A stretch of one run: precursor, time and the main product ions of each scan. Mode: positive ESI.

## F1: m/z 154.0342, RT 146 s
[77.0377, 5]
[89.0368, 6]
[92.0635, 4]
[93.0120, 4]
[103.0540, 4]
[112.1367, 5]
[116.9329, 4]
[117.0593, 14]
[119.0177, 4]
[119.0502, 4]
[122.1237, 4]
[126.9466, 4]
[128.0492, 100]
[129.0276, 11]
[129.0511, 8]
[130.0667, 7]
[131.9883, 4]
[132.0429, 4]
[133.0594, 4]
[135.9436, 4]
[145.0550, 10]
[146.0603, 64]

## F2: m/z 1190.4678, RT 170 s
[126.0550, 13]
[138.0553, 26]
[144.0681, 6]
[168.0655, 23]
[171.0641, 6]
[186.0769, 31]
[204.0873, 100]
[205.0904, 11]
[206.0938, 6]
[221.1025, 13]
[314.1228, 21]
[332.1370, 13]
[350.1409, 12]
[424.1801, 35]
[425.1872, 9]
[484.2379, 12]
[502.2498, 27]
[554.2435, 7]
[615.3374, 13]
[616.3413, 7]
[748.3719, 54]
[749.3689, 21]

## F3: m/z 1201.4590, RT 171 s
[83.0482, 17]
[113.0583, 14]
[138.0549, 47]
[144.0701, 14]
[168.0670, 39]
[184.0734, 61]
[186.0747, 44]
[189.0771, 17]
[204.0865, 100]
[205.0938, 19]
[221.1011, 26]
[243.1364, 12]
[261.1409, 13]
[299.1249, 25]
[314.1204, 24]
[350.1476, 12]
[424.1846, 25]
[748.3800, 15]
[749.3817, 22]
[770.3514, 55]
[772.3458, 13]
[954.2598, 17]

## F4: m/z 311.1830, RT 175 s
[86.0947, 11]
[110.0698, 19]
[112.0860, 13]
[119.0488, 18]
[120.0816, 17]
[129.1005, 14]
[130.0654, 22]
[130.0858, 20]
[144.0863, 19]
[148.0811, 17]
[166.0553, 13]
[168.0443, 20]
[172.1221, 11]
[193.0973, 16]
[195.0730, 14]
[203.0223, 12]
[224.0656, 12]
[263.1643, 27]
[267.0908, 18]
[293.1724, 22]
[294.1368, 13]
[311.1820, 100]

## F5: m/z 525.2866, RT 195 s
[84.0440, 5]
[110.0703, 5]
[116.0703, 7]
[120.0796, 7]
[122.0579, 5]
[136.0763, 12]
[147.1154, 6]
[148.0772, 6]
[155.0773, 5]
[166.0839, 4]
[185.1310, 6]
[200.1311, 5]
[201.1372, 7]
[211.1438, 7]
[213.1226, 6]
[218.1360, 6]
[261.1523, 5]
[265.1216, 6]
[279.1346, 8]
[284.1201, 5]
[323.1442, 5]
[525.2878, 100]

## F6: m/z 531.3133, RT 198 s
[86.0961, 97]
[120.0792, 47]
[129.0662, 71]
[131.0814, 74]
[132.1000, 49]
[143.1174, 52]
[155.0816, 40]
[157.1319, 36]
[159.0755, 100]
[171.0776, 41]
[171.1127, 68]
[173.1293, 42]
[185.0922, 48]
[185.1642, 37]
[205.0461, 37]
[227.1407, 45]
[242.1505, 68]
[272.1616, 35]
[287.1351, 39]
[300.1561, 48]
[329.1821, 59]
[372.2290, 39]

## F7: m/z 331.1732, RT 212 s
[109.1029, 4]
[157.1030, 5]
[158.0602, 4]
[169.0923, 6]
[175.0874, 5]
[180.1005, 5]
[202.0168, 5]
[205.0614, 5]
[227.0594, 6]
[241.1181, 5]
[245.0702, 6]
[247.0758, 11]
[248.0763, 6]
[249.0843, 4]
[259.1521, 100]
[260.1557, 9]
[263.0784, 5]
[267.1056, 5]
[268.0886, 6]
[273.1672, 6]
[301.1739, 5]
[331.1724, 89]

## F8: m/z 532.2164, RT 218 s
[86.0966, 7]
[102.0542, 4]
[110.0737, 3]
[116.0704, 5]
[120.0798, 4]
[132.0653, 5]
[132.1020, 3]
[147.1125, 3]
[156.0773, 3]
[159.1201, 3]
[165.0553, 3]
[180.1008, 3]
[187.0864, 3]
[206.1148, 4]
[225.0787, 3]
[243.1734, 3]
[245.1494, 5]
[273.1430, 6]
[299.1015, 3]
[395.2079, 3]
[530.1975, 3]
[532.2164, 100]

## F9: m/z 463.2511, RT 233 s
[109.0986, 3]
[119.0522, 4]
[120.0800, 4]
[130.0686, 3]
[133.0298, 6]
[137.0480, 3]
[139.0492, 3]
[145.0985, 3]
[152.0660, 4]
[159.1014, 3]
[173.1357, 3]
[192.1024, 6]
[204.0290, 3]
[217.0627, 3]
[237.1080, 3]
[391.2309, 100]
[392.2350, 25]
[393.2361, 6]
[394.1648, 3]
[461.2449, 4]
[461.2987, 16]
[463.2502, 81]

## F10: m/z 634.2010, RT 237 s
[120.0786, 2]
[462.2630, 2]
[500.2119, 6]
[518.2246, 5]
[519.2259, 3]
[534.2183, 4]
[535.2103, 2]
[536.2342, 100]
[537.2377, 27]
[538.2390, 10]
[539.2398, 3]
[540.2357, 2]
[554.2451, 7]
[555.2452, 3]

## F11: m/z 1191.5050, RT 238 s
[126.0215, 5]
[337.2516, 13]
[338.2560, 7]
[462.2673, 100]
[463.2696, 38]
[464.2683, 9]
[480.2768, 79]
[481.2818, 22]
[482.2782, 9]
[483.2760, 4]
[498.2874, 72]
[499.2892, 21]
[500.2896, 5]
[516.2970, 18]
[517.3000, 7]
[1013.5780, 12]
[1014.5779, 9]
[1015.5812, 6]
[1031.5892, 13]
[1032.5983, 7]
[1033.5988, 5]
[1111.5435, 8]

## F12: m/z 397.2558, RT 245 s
[93.0701, 25]
[107.0853, 16]
[121.1002, 13]
[143.0875, 18]
[145.0653, 13]
[145.1004, 15]
[147.0820, 19]
[169.1011, 20]
[175.0766, 16]
[201.0939, 27]
[203.1031, 15]
[215.1027, 15]
[219.0627, 13]
[227.1845, 13]
[271.1664, 21]
[342.2439, 18]
[351.2440, 13]
[359.2747, 14]
[377.2329, 15]
[379.2414, 16]
[395.2384, 34]
[397.2547, 100]

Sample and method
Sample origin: Mus musculus
Instrument: maXis
Sample: material: feces; treatment stage: Post-treatment; treatment: drinking water only (control); method: C18 reverse phase, positive ESI LC-MS/MS; time: day after treatment: d12
MassIVE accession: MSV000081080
